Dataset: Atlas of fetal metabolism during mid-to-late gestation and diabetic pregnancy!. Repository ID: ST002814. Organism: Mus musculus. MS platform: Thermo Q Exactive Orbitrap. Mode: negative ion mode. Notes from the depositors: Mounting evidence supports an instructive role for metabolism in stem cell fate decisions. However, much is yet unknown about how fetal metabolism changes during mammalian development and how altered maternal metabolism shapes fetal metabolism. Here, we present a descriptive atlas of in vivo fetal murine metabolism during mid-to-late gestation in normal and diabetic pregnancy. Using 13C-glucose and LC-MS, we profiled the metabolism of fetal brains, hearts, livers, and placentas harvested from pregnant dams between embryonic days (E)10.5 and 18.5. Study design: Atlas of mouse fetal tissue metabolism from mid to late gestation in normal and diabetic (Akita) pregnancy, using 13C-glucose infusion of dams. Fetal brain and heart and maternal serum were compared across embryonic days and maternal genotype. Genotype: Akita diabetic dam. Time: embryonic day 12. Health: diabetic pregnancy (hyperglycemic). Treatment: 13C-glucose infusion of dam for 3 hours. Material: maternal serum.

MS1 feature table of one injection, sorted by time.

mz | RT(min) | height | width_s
978.6086 | 17.98 | 1.6e4 | 17
760.6712 | 18.04 | 3.1e4 | 57
678.6882 | 18.04 | 2.5e4 | 93
599.7462 | 18.04 | 2.4e4 | 129
738.6890 | 18.04 | 2.2e4 | 78
702.7062 | 18.04 | 2.0e4 | 25
433.3156 | 18.04 | 2.0e4 | 21
729.6714 | 18.04 | 1.9e4 | 53
677.6888 | 18.04 | 1.9e4 | 60
407.8145 | 18.04 | 1.7e4 | 92
159.0648 | 18.04 | 1.5e4 | 21
555.7540 | 18.04 | 1.3e4 | 42
182.8953 | 18.09 | 1.0e5 | 28
399.8283 | 18.09 | 3.1e4 | 61
471.8010 | 18.09 | 2.1e4 | 136
94.9545 | 18.09 | 2.0e4 | 196
710.6964 | 18.09 | 1.8e4 | 28
662.7148 | 18.09 | 1.6e4 | 125
192.0216 | 18.09 | 1.3e4 | 36
379.8321 | 18.16 | 6.5e4 | 139
638.7338 | 18.16 | 4.7e4 | 143
501.7698 | 18.16 | 4.0e4 | 109
590.7356 | 18.16 | 2.2e4 | 56
429.8100 | 18.16 | 2.1e4 | 92
816.5994 | 18.16 | 1.6e4 | 54
616.7190 | 18.16 | 1.5e4 | 71
292.8264 | 18.16 | 1.5e4 | 36
585.7511 | 18.16 | 1.3e4 | 18
574.7612 | 18.16 | 1.3e4 | 14
482.7336 | 18.22 | 1.8e4 | 50
119.0333 | 18.22 | 1.7e4 | 25
325.1830 | 18.22 | 1.6e4 | 89
593.7388 | 18.22 | 1.6e4 | 35
784.6522 | 18.22 | 1.6e4 | 125
145.1218 | 18.22 | 1.3e4 | 47
920.5648 | 18.28 | 3.6e4 | 92
116.9751 | 18.28 | 2.3e4 | 21
100.9977 | 18.28 | 1.9e4 | 21
458.7537 | 18.28 | 1.9e4 | 40
143.0333 | 18.28 | 1.8e4 | 110
381.2015 | 18.28 | 1.4e4 | 68
460.7956 | 18.28 | 1.2e4 | 36
602.6728 | 18.33 | 1.9e4 | 50
610.7437 | 18.33 | 1.6e4 | 43
952.5120 | 18.33 | 1.3e4 | 36
580.6910 | 18.33 | 1.3e4 | 29
161.9431 | 18.33 | 1.3e4 | 29
734.6538 | 18.39 | 1.8e4 | 92
182.9493 | 18.39 | 1.7e4 | 60
129.9986 | 18.39 | 1.7e4 | 54
566.7157 | 18.39 | 1.6e4 | 47
388.8183 | 18.39 | 1.4e4 | 32
542.7352 | 18.39 | 1.2e4 | 32
182.8978 | 18.45 | 1.2e5 | 162
100.9960 | 18.45 | 4.6e4 | 64
367.8458 | 18.45 | 2.0e4 | 157
91.0295 | 18.45 | 1.8e4 | 92
343.8273 | 18.45 | 1.1e4 | 32
686.6551 | 18.51 | 1.9e4 | 39
696.6965 | 18.51 | 1.4e4 | 36
221.1809 | 18.51 | 1.3e4 | 36
104.9985 | 18.51 | 1.2e4 | 50
94.9688 | 18.57 | 2.4e4 | 134
582.7318 | 18.57 | 1.6e4 | 65
688.6966 | 18.57 | 1.5e4 | 136
324.8549 | 18.63 | 1.8e4 | 40
245.9764 | 18.63 | 1.4e4 | 54
232.9041 | 18.63 | 1.3e4 | 47
94.9682 | 18.69 | 1.8e4 | 36
182.9542 | 18.75 | 8.0e4 | 105
156.9068 | 18.75 | 1.2e4 | 29
184.9513 | 18.81 | 2.8e4 | 104
486.7840 | 18.81 | 2.2e4 | 72
421.8233 | 18.81 | 1.6e4 | 79
94.9759 | 18.81 | 1.1e4 | 18
457.7951 | 18.87 | 2.0e4 | 104
446.8043 | 18.87 | 1.7e4 | 61
156.0651 | 18.87 | 1.2e4 | 32
566.7583 | 18.94 | 2.0e4 | 129
182.9878 | 18.99 | 1.1e5 | 50
184.8936 | 18.99 | 3.7e4 | 159
433.3155 | 18.99 | 1.5e4 | 29
491.7991 | 18.99 | 1.4e4 | 47
170.0807 | 18.99 | 1.3e4 | 76
596.7423 | 19.05 | 2.2e4 | 146
510.8031 | 19.05 | 2.1e4 | 90
702.7051 | 19.05 | 1.8e4 | 68
586.7428 | 19.05 | 1.6e4 | 50
484.7983 | 19.05 | 1.5e4 | 57
261.1486 | 19.05 | 1.2e4 | 61
250.9176 | 19.05 | 1.1e4 | 29
182.9790 | 19.11 | 3.1e4 | 29
182.9459 | 19.11 | 3.0e4 | 57
280.8812 | 19.11 | 1.6e4 | 182
246.9089 | 19.11 | 1.3e4 | 64
183.0265 | 19.17 | 9.2e4 | 54
182.8956 | 19.17 | 8.2e4 | 43
100.9727 | 19.17 | 4.6e4 | 32
185.0249 | 19.17 | 3.1e4 | 43
418.8379 | 19.17 | 2.8e4 | 65
101.9792 | 19.17 | 2.8e4 | 171
182.9813 | 19.17 | 2.6e4 | 25
572.7649 | 19.17 | 1.9e4 | 86
449.8082 | 19.17 | 1.8e4 | 93
611.7558 | 19.17 | 1.2e4 | 39
556.7910 | 19.23 | 1.7e4 | 39
430.8300 | 19.23 | 1.6e4 | 68
378.8843 | 19.23 | 1.3e4 | 36
678.7286 | 19.23 | 1.3e4 | 29
363.8583 | 19.29 | 9.9e4 | 54
371.8451 | 19.29 | 8.7e4 | 136
408.8531 | 19.29 | 6.8e4 | 43
394.8580 | 19.29 | 4.9e4 | 72
101.0116 | 19.29 | 2.9e4 | 21
652.7289 | 19.29 | 2.3e4 | 54
473.8092 | 19.29 | 2.0e4 | 61
359.8690 | 19.29 | 1.9e4 | 68
456.8576 | 19.29 | 1.9e4 | 65
387.8424 | 19.29 | 1.5e4 | 57
415.8420 | 19.29 | 1.4e4 | 39
162.9589 | 19.35 | 1.6e5 | 75
312.9130 | 19.35 | 1.0e5 | 61
266.9281 | 19.35 | 7.0e4 | 76
766.6797 | 19.35 | 5.3e4 | 79
116.9269 | 19.35 | 5.0e4 | 154
375.8674 | 19.35 | 5.0e4 | 43
872.6440 | 19.35 | 4.8e4 | 57
477.8089 | 19.35 | 4.0e4 | 57
622.7599 | 19.35 | 2.6e4 | 65
311.8798 | 19.35 | 2.3e4 | 146
978.6077 | 19.35 | 2.2e4 | 46
389.8572 | 19.35 | 2.2e4 | 68
268.9233 | 19.35 | 2.1e4 | 65
448.8307 | 19.35 | 2.1e4 | 79
744.6976 | 19.35 | 2.1e4 | 61
469.8219 | 19.35 | 2.0e4 | 43
450.8277 | 19.35 | 1.8e4 | 57
962.6320 | 19.35 | 1.8e4 | 29
619.7428 | 19.35 | 1.5e4 | 32
178.9614 | 19.35 | 1.4e4 | 61
768.6787 | 19.35 | 1.3e4 | 36
237.9310 | 19.35 | 1.3e4 | 32
661.7157 | 19.35 | 1.1e4 | 25
400.8662 | 19.41 | 2.0e5 | 54
456.8325 | 19.41 | 1.6e5 | 65
538.7776 | 19.41 | 1.4e5 | 139
644.7417 | 19.41 | 9.4e4 | 54
578.7705 | 19.41 | 6.6e4 | 75
440.8584 | 19.41 | 6.4e4 | 43
500.8221 | 19.41 | 5.9e4 | 61
628.7677 | 19.41 | 5.1e4 | 50
750.7057 | 19.41 | 4.5e4 | 43
856.6709 | 19.41 | 4.0e4 | 46
332.8995 | 19.41 | 3.3e4 | 68
293.8974 | 19.41 | 2.9e4 | 94
382.8596 | 19.41 | 2.3e4 | 104
591.7593 | 19.41 | 2.2e4 | 61
540.7765 | 19.41 | 2.1e4 | 139
529.7929 | 19.41 | 2.1e4 | 43
443.8258 | 19.41 | 1.7e4 | 39
423.8293 | 19.41 | 1.7e4 | 86
641.7373 | 19.41 | 1.7e4 | 50
583.7724 | 19.41 | 1.7e4 | 43
554.7940 | 19.41 | 1.6e4 | 46
686.7321 | 19.41 | 1.5e4 | 32
646.7421 | 19.41 | 1.5e4 | 25
390.8467 | 19.41 | 1.3e4 | 61
504.7980 | 19.41 | 1.3e4 | 61
386.8452 | 19.41 | 1.3e4 | 29
366.8859 | 19.41 | 1.2e4 | 68
350.8686 | 19.47 | 4.4e5 | 139
294.9024 | 19.47 | 3.0e5 | 61
334.8948 | 19.47 | 2.6e5 | 57
516.7957 | 19.47 | 9.0e4 | 143
272.9207 | 19.47 | 6.9e4 | 65
383.8544 | 19.47 | 5.3e4 | 54
562.7966 | 19.47 | 5.1e4 | 46
348.8734 | 19.47 | 4.3e4 | 118
328.8867 | 19.47 | 4.0e4 | 86
506.8296 | 19.47 | 3.9e4 | 46
466.8009 | 19.47 | 2.5e4 | 111
494.8295 | 19.47 | 2.1e4 | 68
570.7689 | 19.47 | 1.9e4 | 79
672.7221 | 19.47 | 1.8e4 | 72
580.7679 | 19.47 | 1.8e4 | 50
379.8547 | 19.47 | 1.7e4 | 57
537.7795 | 19.47 | 1.7e4 | 61
425.3288 | 19.47 | 1.7e4 | 36
206.9161 | 19.47 | 1.6e4 | 111
143.0329 | 19.47 | 1.5e4 | 32
493.8060 | 19.47 | 1.5e4 | 21
595.7462 | 19.47 | 1.4e4 | 54
318.9211 | 19.47 | 1.4e4 | 43
158.0807 | 19.47 | 1.2e4 | 32
374.8704 | 19.47 | 1.2e4 | 14
522.8037 | 19.53 | 1.1e5 | 57
424.8272 | 19.53 | 1.0e5 | 86
355.8713 | 19.53 | 7.5e4 | 39
100.9728 | 19.53 | 4.8e4 | 21
454.8372 | 19.53 | 4.4e4 | 79
391.8414 | 19.53 | 4.3e4 | 65
347.8841 | 19.53 | 3.1e4 | 39
94.9684 | 19.53 | 2.3e4 | 39
367.8802 | 19.53 | 2.1e4 | 32
440.8240 | 19.53 | 2.0e4 | 65
302.8892 | 19.53 | 2.0e4 | 39
840.6961 | 19.53 | 1.9e4 | 39
362.8606 | 19.53 | 1.9e4 | 57
874.6428 | 19.53 | 1.6e4 | 39
550.7846 | 19.53 | 1.6e4 | 36
433.8338 | 19.53 | 1.5e4 | 36
484.8478 | 19.53 | 1.5e4 | 25
300.9153 | 19.53 | 1.4e4 | 93
468.8243 | 19.53 | 1.4e4 | 28
354.8742 | 19.53 | 1.3e4 | 18
498.7923 | 19.53 | 1.3e4 | 57
122.9513 | 19.53 | 1.3e4 | 36
210.0792 | 19.53 | 1.1e4 | 28
697.7242 | 19.53 | 1.1e4 | 29
470.8109 | 19.59 | 4.5e4 | 118
372.8915 | 19.59 | 3.6e4 | 54
474.8044 | 19.59 | 2.9e4 | 150
100.9875 | 19.59 | 2.6e4 | 72
277.9234 | 19.59 | 2.5e4 | 47
438.8164 | 19.59 | 2.4e4 | 72
306.9205 | 19.59 | 2.2e4 | 86
612.7935 | 19.59 | 1.9e4 | 36
438.8632 | 19.59 | 1.8e4 | 54
413.8365 | 19.59 | 1.6e4 | 43
292.9073 | 19.59 | 1.5e4 | 57
722.7148 | 19.59 | 1.5e4 | 50
381.8704 | 19.59 | 1.4e4 | 25
325.1829 | 19.59 | 1.3e4 | 163
395.8292 | 19.59 | 1.3e4 | 29
657.7111 | 19.59 | 1.2e4 | 32
388.8657 | 19.65 | 4.5e4 | 97
372.8443 | 19.65 | 1.9e4 | 65
189.9411 | 19.65 | 1.7e4 | 72
432.8372 | 19.65 | 1.6e4 | 50
718.6800 | 19.65 | 1.2e4 | 18
132.9655 | 19.65 | 1.1e4 | 43
404.8391 | 19.71 | 3.2e4 | 122
441.8208 | 19.71 | 2.3e4 | 50
700.7069 | 19.71 | 2.1e4 | 129
446.8048 | 19.71 | 1.9e4 | 32
95.0027 | 19.71 | 1.6e4 | 86
616.7510 | 19.71 | 1.5e4 | 43
576.7732 | 19.71 | 1.5e4 | 61
290.0281 | 19.71 | 1.3e4 | 58
397.8441 | 19.77 | 1.9e4 | 64
182.9542 | 19.83 | 7.2e4 | 32
100.9737 | 19.83 | 3.2e4 | 36
116.9452 | 19.83 | 2.7e4 | 54
184.9512 | 19.83 | 2.6e4 | 195
448.8111 | 19.83 | 2.2e4 | 75
586.7444 | 19.83 | 1.5e4 | 61
182.9546 | 19.89 | 7.6e4 | 78
322.8942 | 19.89 | 2.1e4 | 115
588.7393 | 19.89 | 1.7e4 | 111
572.7239 | 19.89 | 1.6e4 | 65
94.9820 | 19.89 | 1.5e4 | 43
920.5646 | 19.89 | 1.4e4 | 25
204.9438 | 19.89 | 1.1e4 | 18
182.9905 | 19.95 | 1.1e5 | 65
184.9877 | 19.95 | 4.0e4 | 40
456.7984 | 19.95 | 1.7e4 | 97
534.7675 | 19.95 | 1.6e4 | 50
453.7964 | 19.95 | 1.6e4 | 36
510.7871 | 19.95 | 1.4e4 | 40
100.9579 | 19.95 | 1.4e4 | 29
160.9700 | 19.95 | 1.3e4 | 47
509.7567 | 19.95 | 1.2e4 | 29
445.8093 | 19.95 | 1.1e4 | 22
308.8810 | 20.01 | 2.7e4 | 136
520.7276 | 20.01 | 1.7e4 | 36
454.7885 | 20.01 | 1.6e4 | 68
604.7129 | 20.01 | 1.6e4 | 32
464.7614 | 20.07 | 1.3e5 | 50
364.8469 | 20.07 | 4.1e4 | 76
387.8192 | 20.07 | 1.8e4 | 47
814.6014 | 20.07 | 1.6e4 | 43
456.7749 | 20.07 | 1.5e4 | 54
343.8273 | 20.07 | 1.3e4 | 32
183.0284 | 20.13 | 9.3e4 | 50
586.6990 | 20.13 | 2.7e4 | 43
116.9914 | 20.13 | 2.6e4 | 54
166.0498 | 20.13 | 2.1e4 | 185
464.8058 | 20.13 | 2.0e4 | 129
420.8130 | 20.13 | 1.9e4 | 54
95.0036 | 20.13 | 1.9e4 | 47
221.8892 | 20.13 | 1.7e4 | 64
526.7605 | 20.13 | 1.7e4 | 43
162.9521 | 20.13 | 1.4e4 | 47
566.7162 | 20.13 | 1.3e4 | 29
117.9532 | 20.13 | 1.2e4 | 40
203.9069 | 20.13 | 1.1e4 | 50
282.9019 | 20.19 | 6.3e4 | 165
564.7177 | 20.19 | 3.3e4 | 47
486.7841 | 20.19 | 3.0e4 | 72
482.7750 | 20.19 | 2.5e4 | 54
398.8341 | 20.19 | 1.8e4 | 125
498.7493 | 20.19 | 1.6e4 | 50
550.7420 | 20.19 | 1.6e4 | 43
564.7638 | 20.19 | 1.6e4 | 122
406.8220 | 20.19 | 1.5e4 | 50
580.7389 | 20.19 | 1.3e4 | 68
580.6913 | 20.19 | 1.3e4 | 29
522.7513 | 20.19 | 1.3e4 | 32
182.9877 | 20.25 | 9.9e4 | 75
404.8239 | 20.25 | 7.4e4 | 65
442.7798 | 20.25 | 6.7e4 | 47
466.7593 | 20.25 | 3.6e4 | 50
182.9466 | 20.25 | 3.0e4 | 40
400.7883 | 20.25 | 2.9e4 | 50
482.7334 | 20.25 | 2.0e4 | 43
116.9623 | 20.25 | 1.8e4 | 75
444.7774 | 20.25 | 1.8e4 | 50
520.7533 | 20.25 | 1.7e4 | 32
582.7322 | 20.25 | 1.6e4 | 43
442.8275 | 20.25 | 1.6e4 | 186
506.7772 | 20.25 | 1.4e4 | 43
461.7835 | 20.25 | 1.3e4 | 36
261.8820 | 20.25 | 1.3e4 | 68
276.8525 | 20.31 | 2.3e5 | 57
358.7980 | 20.31 | 1.1e5 | 50
398.7901 | 20.31 | 8.8e4 | 54
420.7980 | 20.31 | 6.3e4 | 50
480.7354 | 20.31 | 5.4e4 | 47
200.9020 | 20.31 | 3.9e4 | 61
182.9794 | 20.31 | 3.0e4 | 40
382.8423 | 20.31 | 2.2e4 | 54
338.8137 | 20.31 | 1.9e4 | 50
296.8548 | 20.31 | 1.7e4 | 68
409.9292 | 20.31 | 1.5e4 | 71
398.8166 | 20.31 | 1.5e4 | 36
502.7591 | 20.31 | 1.4e4 | 32
576.7254 | 20.31 | 1.3e4 | 36
428.8036 | 20.31 | 1.3e4 | 43
686.6560 | 20.31 | 1.3e4 | 25
94.9821 | 20.31 | 1.2e4 | 29
198.9038 | 20.37 | 2.6e5 | 64
320.8421 | 20.37 | 1.8e5 | 57
222.8840 | 20.37 | 1.1e5 | 75
278.8507 | 20.37 | 4.7e4 | 54
182.9392 | 20.37 | 4.1e4 | 29
360.7958 | 20.37 | 3.7e4 | 47
322.8399 | 20.37 | 3.5e4 | 57
458.7538 | 20.37 | 2.7e4 | 43
414.7641 | 20.37 | 2.5e4 | 43
380.8206 | 20.37 | 2.4e4 | 47
480.7821 | 20.37 | 2.4e4 | 75
436.7719 | 20.37 | 2.4e4 | 36
360.8346 | 20.37 | 2.3e4 | 72
182.9986 | 20.37 | 2.0e4 | 61
542.7351 | 20.37 | 1.5e4 | 29
496.7093 | 20.37 | 1.4e4 | 29
340.8285 | 20.37 | 1.3e4 | 32
285.8528 | 20.37 | 1.2e4 | 47
598.7070 | 20.37 | 1.1e4 | 22
116.9923 | 20.37 | 1.1e4 | 50
154.9138 | 20.43 | 1.7e5 | 64
336.8161 | 20.43 | 7.4e4 | 43
292.8266 | 20.43 | 3.4e4 | 43
324.8548 | 20.43 | 3.1e4 | 57
504.7799 | 20.43 | 2.5e4 | 50
422.7957 | 20.43 | 2.2e4 | 40
254.8711 | 20.43 | 2.2e4 | 54
496.7561 | 20.43 | 2.0e4 | 47
376.8098 | 20.43 | 1.5e4 | 43
300.8584 | 20.43 | 1.1e4 | 32
236.8599 | 20.49 | 2.9e5 | 46
238.8581 | 20.49 | 6.4e4 | 50
298.8604 | 20.49 | 4.9e4 | 50
260.9047 | 20.49 | 3.5e4 | 57
194.9475 | 20.49 | 3.0e4 | 54
172.9245 | 20.49 | 2.2e4 | 54
374.7718 | 20.49 | 1.8e4 | 36
474.7755 | 20.49 | 1.7e4 | 57
514.7682 | 20.49 | 1.6e4 | 86
476.7678 | 20.49 | 1.5e4 | 57
652.7107 | 20.49 | 1.3e4 | 35
460.7946 | 20.49 | 1.3e4 | 79
298.8756 | 20.55 | 5.0e4 | 64
232.9038 | 20.55 | 4.9e4 | 50
150.9578 | 20.55 | 3.1e4 | 75
458.8009 | 20.55 | 2.6e4 | 71
332.8642 | 20.55 | 2.3e4 | 68
276.8957 | 20.55 | 1.6e4 | 50
161.9431 | 20.55 | 1.2e4 | 47
272.8365 | 20.55 | 1.1e4 | 25
216.9142 | 20.61 | 5.0e4 | 64
156.9120 | 20.61 | 2.6e4 | 57
266.8917 | 20.61 | 2.2e4 | 46
374.8188 | 20.61 | 1.9e4 | 50
354.8288 | 20.61 | 1.7e4 | 54
308.8476 | 20.61 | 1.6e4 | 43
314.8502 | 20.61 | 1.5e4 | 50
256.8626 | 20.67 | 2.2e4 | 61
134.9238 | 20.67 | 1.7e4 | 82
530.7424 | 20.67 | 1.6e4 | 53
